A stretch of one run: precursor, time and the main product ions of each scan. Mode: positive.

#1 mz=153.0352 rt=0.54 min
137.0170/109, 136.0709/70, 136.0136/881, 128.0462/102, 111.9684/54, 110.0351/999, 86.0630/99

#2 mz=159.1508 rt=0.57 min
159.1475/999, 142.1209/62, 142.0824/39, 135.9428/44, 131.0228/72, 130.9731/59, 124.9681/84, 118.9419/52, 111.0721/86, 106.9933/47, 103.1211/81, 101.0314/81, 98.0590/84, 97.9693/57, 86.0981/313, 84.0820/62

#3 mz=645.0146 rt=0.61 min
645.0148/999, 643.2523/136, 641.6644/130, 630.0269/106, 626.7347/112, 611.1551/124, 603.0126/112, 600.7339/130, 558.1311/124, 513.1868/106, 506.9612/180, 490.9474/124, 488.8336/136, 488.0432/124, 469.1719/130, 468.7798/149, 459.8230/155, 440.1334/112, 435.1496/149, 424.9420/143, 423.1544/155, 408.9936/130, 393.1322/118, 391.8329/186, 389.0765/149, 370.8998/118, 348.0720/205, 310.0231/205, 300.9427/99, 226.1122/199, 225.0912/136, 224.0475/180, 209.0894/155, 197.0902/205, 181.0089/211

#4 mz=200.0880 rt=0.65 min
200.0882/999, 183.0897/47, 177.9683/91, 176.9808/106, 159.0660/109, 158.0807/79, 155.9604/79, 152.1186/56, 149.9833/65, 145.0576/85, 144.9582/62, 143.0682/88, 128.9483/50, 114.9728/62, 111.0457/79, 85.0359/126

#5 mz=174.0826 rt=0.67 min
174.0786/999, 158.0038/275, 150.0146/837, 143.0003/350, 136.9949/225, 129.9742/574, 122.0232/275, 109.1103/537, 97.0271/412, 84.0833/212

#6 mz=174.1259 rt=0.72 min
174.1249/999, 161.0370/154, 152.9527/160, 138.9619/160, 131.9309/166, 127.9670/143, 126.9358/205, 104.0671/131, 103.0509/114

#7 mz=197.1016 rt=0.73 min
164.0418/126, 122.0665/157, 122.0037/115, 112.0285/178, 101.0594/565, 96.0439/999, 83.0520/152

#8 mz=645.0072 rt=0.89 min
645.0034/910, 643.2384/999, 643.1702/117, 642.2870/184, 636.6769/125, 605.0889/206, 602.0534/162, 575.1565/279, 571.8946/147, 563.0596/162, 526.9882/279, 520.9518/125, 483.1274/198, 477.0257/242, 466.8534/184, 448.7638/169, 405.1357/154, 363.1364/169, 333.0427/176, 262.9862/169, 261.0927/235, 227.0731/242, 171.0686/220, 158.8768/257

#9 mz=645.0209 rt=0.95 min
645.0125/999, 643.2471/600, 643.0063/101, 642.2594/67, 641.7856/88, 601.8552/96, 561.8949/71, 557.0151/101, 555.4208/147, 551.9544/96, 537.8861/67, 532.8445/84, 522.0200/84, 493.9386/84, 492.9153/109, 465.9529/96, 460.0044/76, 434.1400/67, 424.9409/101, 423.1411/80, 405.1375/84, 398.9031/84, 362.9821/88, 295.0772/80, 268.9461/88, 246.0549/92

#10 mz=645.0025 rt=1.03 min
643.2414/999, 641.9468/123, 602.0301/169, 584.2532/123, 583.2268/169, 573.9277/246, 569.9378/146, 550.9697/123, 537.4607/261, 531.5583/338, 524.8297/131, 513.1589/215, 505.0358/131, 486.0217/138, 477.4015/269, 453.1041/154, 361.9112/123, 278.1136/215, 261.0911/154

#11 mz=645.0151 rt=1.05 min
645.0097/999, 643.2474/712, 641.4218/51, 622.2943/73, 578.9543/80, 548.7220/92, 528.9608/86, 523.2077/57, 507.7523/54, 477.1700/92, 463.1707/51, 432.9456/67, 423.1323/51, 365.0144/70, 335.8907/73, 261.1271/73, 225.1525/64, 212.8967/80, 210.0545/89, 185.7751/57, 168.9814/64

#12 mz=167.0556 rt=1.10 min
167.0555/62, 151.0940/32, 122.0868/32, 121.0829/137, 120.0810/999, 103.0553/34

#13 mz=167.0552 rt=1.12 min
167.0537/105, 151.0930/32, 149.0573/35, 131.0510/32, 125.9873/32, 121.0849/201, 120.0811/999, 104.0541/33, 103.0537/38, 79.0570/37

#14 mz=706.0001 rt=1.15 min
706.0044/77, 683.0272/71, 645.0167/244, 644.0140/999, 643.8887/80, 643.2377/49, 642.0325/93, 632.1204/49, 620.9474/80, 612.0903/49, 611.0756/68, 597.5521/93, 592.8845/59, 582.0071/121, 562.9446/56, 499.0074/74, 455.9792/74, 432.0622/53, 414.7880/49, 371.9718/87, 228.9086/53, 146.9160/84, 145.0676/164

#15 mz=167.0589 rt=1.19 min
167.0567/999, 151.1007/63, 143.9973/160, 139.9772/83, 138.9753/91, 125.9858/44, 124.0839/63, 122.0337/74, 121.0807/69, 121.0290/99, 120.0784/140, 110.0356/55, 84.9597/173

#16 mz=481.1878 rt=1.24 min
481.1945/999, 479.1830/42, 464.1919/36, 439.2005/55, 435.8590/60, 434.6891/47, 421.1700/115, 358.8622/47, 345.7656/49, 337.7158/60, 326.8091/36, 318.0276/62, 315.9732/44, 313.2073/51, 290.1183/47, 261.0855/55, 227.0851/40, 185.0821/73, 184.9721/73, 132.9875/51, 129.9698/49, 117.0691/53, 99.0400/42

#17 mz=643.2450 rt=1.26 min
643.2399/999, 638.1353/93, 625.2471/147, 602.4345/240, 602.0274/131, 598.3562/98, 580.9957/115, 574.4129/235, 568.8849/98, 568.3124/98, 561.0049/131, 556.7945/131, 523.2927/131, 510.8286/131, 503.1980/109, 424.1531/213, 397.8147/109, 331.0583/180, 330.1035/136, 327.3629/87, 327.1449/131, 326.9026/126, 320.9238/98, 288.9662/229, 247.1043/136, 221.1039/142

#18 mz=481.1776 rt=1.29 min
463.1786/379, 448.1359/482, 442.9289/482, 441.0315/482, 438.9735/431, 429.8736/551, 386.9716/310, 364.0419/293, 355.0734/327, 299.0750/327, 261.0952/999, 244.0884/275, 217.1366/344, 204.1442/431, 194.0440/568, 192.9067/396, 185.0926/448, 175.1350/448, 154.9418/534

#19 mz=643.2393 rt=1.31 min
643.2418/999, 602.0297/137, 583.2271/114, 581.8662/119, 567.0181/110, 553.4033/150, 479.1376/82, 469.0457/73, 463.1635/137, 459.4450/73, 450.7906/87, 443.4995/123, 425.1592/146, 423.7939/87, 423.1467/123, 406.1548/141, 349.0456/105, 332.1172/96, 329.0393/114, 322.9680/114, 304.0401/110

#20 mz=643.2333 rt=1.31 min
643.2369/999, 641.5176/69, 633.7499/65, 572.1707/174, 566.9046/58, 551.1902/76, 550.5195/101, 547.2993/87, 511.9185/87, 488.9120/72, 484.0431/76, 471.9709/65, 470.9454/90, 463.1818/72, 462.9508/83, 453.9216/80, 448.1664/109, 424.9304/69, 423.1451/156, 415.0278/116, 411.1429/134, 377.0294/72, 370.3619/105, 313.1905/58, 303.1135/109, 283.0726/87, 203.0826/90, 164.0887/90, 143.0672/127, 138.0516/145, 129.0113/112

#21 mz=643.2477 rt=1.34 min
643.2399/999, 641.0113/104, 584.2028/62, 579.9760/89, 574.8207/66, 558.0210/73, 556.9282/81, 538.6553/123, 535.2024/69, 524.3228/73, 523.9960/108, 508.9034/96, 506.0818/93, 492.8736/85, 424.1445/108, 423.1538/312, 389.0935/77, 350.9391/108, 297.1036/135, 263.0551/77, 142.9546/85

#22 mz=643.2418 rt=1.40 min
641.2502/633, 596.9342/585, 596.2213/487, 578.1738/707, 561.9774/414, 529.9485/463, 526.1750/439, 523.1944/633, 519.1020/390, 500.0093/511, 497.0617/560, 490.8298/487, 473.9690/487, 472.9255/439, 464.2130/658, 447.0894/414, 423.1429/999, 414.9287/536, 407.0576/414, 388.0731/682, 359.0617/439, 356.2263/390, 342.9607/487, 335.0974/390, 315.1033/487, 298.8836/439, 290.9108/487, 285.1189/682, 282.9319/585, 277.0639/439, 247.0324/853, 243.0477/633, 242.9842/487, 224.0455/658, 223.1076/414, 221.1021/804

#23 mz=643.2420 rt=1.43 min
643.2405/999, 640.2466/98, 624.2363/133, 599.0189/73, 585.1566/59, 551.0580/84, 546.7182/63, 541.0609/73, 527.0278/63, 523.1855/73, 505.1020/66, 499.7276/66, 454.9785/77, 423.1470/161, 412.8898/70, 400.9633/101, 389.1277/63, 388.0287/77, 375.7847/73, 348.8774/73, 304.8987/73, 294.1078/56, 254.9012/101, 241.1230/98, 234.9888/115, 221.1031/66, 192.0004/66, 145.0768/129, 101.0618/115

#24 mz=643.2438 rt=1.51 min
643.2413/999, 640.9885/56, 633.2819/72, 610.3492/43, 602.0206/66, 596.5639/66, 542.1415/46, 497.2333/69, 481.9827/54, 472.9052/59, 450.5533/46, 437.1848/49, 423.1536/79, 421.2365/43, 395.1209/54, 385.2956/92, 378.1200/61, 339.0375/46, 330.1066/54, 299.8228/89, 231.0206/59, 221.1014/61, 203.0986/59, 200.9436/51, 143.0660/74, 116.0654/43

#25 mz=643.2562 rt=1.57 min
641.5059/618, 640.2460/363, 629.1136/363, 597.6345/490, 566.7798/636, 521.9274/418, 517.9903/345, 504.8580/309, 488.1086/291, 481.8971/363, 460.2683/999, 442.2083/309, 438.9066/363, 437.1203/400, 423.1472/418, 422.8018/291, 419.9987/345, 391.9515/345, 384.1566/309, 344.9742/327, 334.9596/454, 301.0608/400, 284.8430/472, 266.9226/509, 260.0497/381, 221.0946/454, 164.9227/381

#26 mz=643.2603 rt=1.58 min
640.2783/372, 640.0374/395, 603.0438/766, 596.1906/627, 595.0664/929, 583.2295/581, 549.0430/465, 547.1526/720, 528.0285/418, 525.9850/418, 523.2053/999, 519.1562/604, 435.0735/720, 423.5048/557, 395.1155/720, 330.1095/813, 301.9179/418, 299.1040/511, 287.0662/465, 247.0401/627, 221.0573/488, 215.0338/766

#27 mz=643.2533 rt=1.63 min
643.2451/999, 641.2451/35, 641.0107/142, 623.0496/51, 622.0201/32, 602.0153/39, 599.2367/41, 573.8124/42, 542.9373/56, 523.2147/54, 468.0483/49, 463.1754/66, 452.2130/42, 442.2020/35, 423.1472/85, 413.1925/41, 389.0308/39, 361.1439/34, 351.0865/56, 350.9160/47, 330.1155/37, 263.1192/29, 261.0915/27, 229.0802/41, 222.1056/34, 221.1007/51, 204.0956/46, 189.1218/42, 143.0744/42, 127.0367/34

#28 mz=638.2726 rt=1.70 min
522.9920/74, 497.9836/68, 481.1808/68, 442.1933/125, 441.1968/184, 401.1728/77, 386.7033/98, 383.1578/387, 370.6527/71, 365.1476/71, 330.1036/175, 311.9812/146, 306.9524/113, 294.0936/68, 279.1441/131, 269.8995/71, 265.0649/86, 252.9189/65, 249.0866/86, 222.1136/187, 221.1035/999, 204.0945/77, 203.0910/467, 185.0814/265, 173.0798/161, 167.9598/116, 163.0558/68, 145.0492/101, 143.0720/333, 143.0503/107, 139.0711/86, 127.0402/217, 121.9174/89, 117.0517/172, 98.0309/71, 97.0268/113

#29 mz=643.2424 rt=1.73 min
643.2408/999, 641.0150/48, 602.0372/54, 562.9900/44, 524.1939/59, 523.1952/35, 512.0523/26, 502.9685/45, 482.1932/44, 482.1539/34, 478.0338/34, 464.1710/51, 463.1702/73, 435.0709/42, 425.1582/23, 424.1533/32, 423.1463/47, 405.1456/75, 395.1408/79, 393.0926/37, 351.0851/25, 331.1118/48, 321.0898/54, 309.0746/62, 292.0810/40, 256.0477/37, 222.1026/32, 221.1105/25, 183.0894/32, 145.0742/40, 143.0688/92, 135.0069/34, 127.0396/59, 81.0707/42

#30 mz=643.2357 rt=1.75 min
643.2451/999, 641.2133/35, 641.0123/54, 625.2345/62, 622.0134/33, 592.0336/46, 585.0186/39, 583.2600/77, 543.1119/37, 524.2444/60, 483.5649/66, 481.1976/35, 435.0764/39, 424.1465/39, 423.1481/184, 415.0280/42, 411.1342/46, 405.1389/44, 384.0453/39, 363.1985/33, 359.1797/42, 339.1096/39, 334.1508/52, 331.1021/60, 330.1162/62, 287.0759/56, 256.0711/48, 243.0820/41, 222.0787/58, 221.1066/62, 221.0683/62, 211.0512/68, 205.0946/31, 204.0901/37, 203.0941/54, 85.0262/89

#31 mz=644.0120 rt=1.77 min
644.0119/999, 642.0113/40, 641.0075/47, 617.8603/42, 582.0185/37, 570.9690/40, 536.6861/44, 535.0594/47, 523.2108/40, 505.1482/54, 463.1710/74, 458.1883/50, 457.0563/39, 424.1457/55, 423.9996/37, 423.1462/178, 416.9888/59, 412.1385/39, 407.1248/47, 405.1355/94, 395.1059/71, 377.1219/47, 360.1592/42, 331.0951/64, 324.9274/39, 319.1331/35, 316.1301/37, 292.0162/35, 288.9318/40, 277.0614/44, 249.0816/96, 247.0189/49, 241.0406/71, 216.9853/55, 191.0322/40, 164.9698/35

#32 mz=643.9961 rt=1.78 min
627.2068/225, 625.2191/207, 604.9931/189, 590.6779/261, 583.2231/369, 583.0563/450, 572.0071/288, 512.1181/387, 497.0179/180, 475.0713/180, 450.9600/144, 435.0753/324, 423.1449/999, 413.1280/171, 405.1347/306, 389.1308/171, 377.1072/180, 361.1461/162, 335.1277/144, 292.9552/252, 288.8616/153, 263.0773/297, 247.0425/180, 243.0866/198, 231.0580/315, 204.0994/261, 188.0889/198, 170.9907/216, 148.8404/171, 143.0663/252, 142.9945/324

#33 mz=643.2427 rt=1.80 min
643.2430/999, 641.0103/18, 640.7422/45, 614.0834/29, 611.1064/28, 602.0090/27, 600.0323/23, 591.9474/20, 551.9611/19, 543.1777/23, 542.5166/29, 537.1362/37, 514.7610/31, 503.9992/26, 480.0268/18, 463.1802/22, 436.0753/26, 425.1567/21, 423.1437/141, 405.1374/40, 404.0430/24, 388.9025/21, 346.9546/20, 339.1454/30, 334.0797/28, 303.1075/18, 289.0515/37, 222.1125/48, 221.1019/18, 175.0321/31, 150.9876/41, 143.0730/47, 132.9815/23, 129.0111/23, 127.0412/35, 97.0258/26

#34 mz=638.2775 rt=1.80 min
608.1352/81, 481.1852/140, 464.9668/49, 442.2018/91, 441.1961/261, 431.1325/51, 423.1426/62, 401.1731/62, 383.1543/121, 369.1103/57, 363.1309/47, 347.1243/53, 321.1049/57, 295.0635/72, 279.1358/53, 277.0040/45, 247.0789/55, 223.1144/57, 222.1041/179, 221.1019/999, 204.0993/51, 203.0927/544, 202.0511/77, 186.0805/57, 185.0796/244, 155.0723/96, 145.0467/125, 144.0772/68, 143.0710/521, 136.0600/55, 127.0350/53, 113.0566/51, 109.0650/40, 109.0266/55, 99.0427/60, 97.0295/164

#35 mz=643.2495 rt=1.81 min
643.2429/999, 641.5148/22, 641.2346/20, 640.6400/24, 640.1815/19, 605.2553/20, 586.1731/36, 585.9532/17, 571.5172/46, 550.9260/16, 481.1837/33, 478.1912/24, 470.0880/17, 463.1776/23, 438.0975/20, 412.1561/33, 411.1357/52, 405.1352/17, 404.1648/18, 395.0909/17, 377.1097/21, 333.0118/19, 330.1118/27, 313.9629/20, 301.1320/23, 292.0981/33, 287.0564/31, 246.9253/16, 241.0014/21, 222.0994/25, 221.0964/16, 196.0194/29, 192.0473/17, 187.1125/22, 174.9899/22, 113.0601/27

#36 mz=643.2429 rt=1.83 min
643.2419/999, 640.9952/28, 613.5931/20, 545.3929/18, 519.6084/17, 517.1211/15, 502.1808/20, 488.1891/16, 470.5594/17, 426.0869/17, 423.1466/116, 420.4717/25, 414.1357/17, 411.1337/45, 397.1390/17, 384.1561/24, 379.1261/15, 355.0529/22, 350.9643/18, 321.0848/30, 292.9904/16, 285.0580/32, 283.0771/22, 265.0515/32, 249.1621/21, 246.9910/23, 221.1059/24, 215.0895/22, 204.0925/20, 202.0478/22, 166.0541/21, 145.0713/20, 139.0807/15, 113.0584/38, 111.0453/28, 97.0238/18

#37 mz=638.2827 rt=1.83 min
625.2814/58, 625.2344/65, 570.7084/70, 507.7021/58, 443.9280/58, 442.2039/129, 441.2006/172, 431.0793/70, 423.1499/153, 401.1598/97, 383.1498/70, 359.2433/65, 330.1097/119, 327.1241/80, 317.0857/58, 262.0063/90, 257.2192/63, 253.0778/58, 228.0369/63, 222.1034/129, 221.1014/999, 205.1005/78, 204.0904/63, 203.0907/619, 185.0810/517, 183.0940/121, 173.0760/58, 159.0644/65, 145.0504/344, 144.0775/65, 143.0687/619, 129.0545/90, 109.0567/85, 98.0337/68, 97.0270/121, 85.0294/129

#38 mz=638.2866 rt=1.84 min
603.2377/76, 602.0099/64, 587.1733/60, 463.1692/132, 441.2014/94, 423.1491/201, 405.1757/56, 404.1905/72, 384.1543/122, 383.1526/86, 333.1353/64, 330.1107/72, 321.1078/72, 300.0928/58, 221.1016/999, 204.0941/169, 203.0909/766, 185.0845/317, 179.0541/70, 163.0632/90, 161.0154/66, 156.0713/74, 155.0693/197, 145.0522/110, 144.0718/159, 143.0709/652, 127.0744/128, 127.0402/179, 120.0756/72, 119.0736/64, 117.0511/126, 109.0275/72, 103.0421/102, 99.0489/66, 97.0264/132, 83.0508/62

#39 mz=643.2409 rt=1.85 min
643.2402/999, 582.9882/17, 567.9728/18, 563.0346/14, 551.0266/13, 549.1044/17, 523.2041/14, 481.1901/16, 465.1414/15, 464.1751/16, 442.2061/19, 426.0822/14, 424.1533/25, 423.1451/130, 415.9801/22, 412.1812/19, 407.0077/13, 403.1809/17, 395.1250/20, 385.0895/15, 365.0969/14, 359.1360/15, 351.0752/29, 332.1085/17, 330.1011/17, 305.9360/19, 302.0949/15, 301.0848/17, 259.0466/14, 250.9067/18, 227.0225/19, 221.1017/34, 221.0452/18, 211.0338/19, 175.0320/28, 85.0301/21

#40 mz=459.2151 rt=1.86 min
437.0434/73, 423.0461/99, 373.2311/77, 369.0556/89, 363.0531/73, 330.1136/105, 309.9132/64, 279.1490/351, 261.1223/51, 252.0256/67, 244.1334/57, 238.0330/54, 226.0390/77, 204.0862/86, 203.0945/297, 186.0842/89, 185.0795/498, 179.0912/77, 162.0788/64, 161.0829/70, 155.0658/99, 145.0853/77, 144.0777/99, 143.0728/999, 127.0358/144, 113.0563/163, 97.0269/118, 87.0423/67, 86.0974/70

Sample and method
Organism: Homo sapiens
MS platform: maXis
Study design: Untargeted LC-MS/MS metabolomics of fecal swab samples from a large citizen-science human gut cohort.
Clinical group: healthy
Extract: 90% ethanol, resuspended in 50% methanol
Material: feces
Study: AmericanGut3K dataset
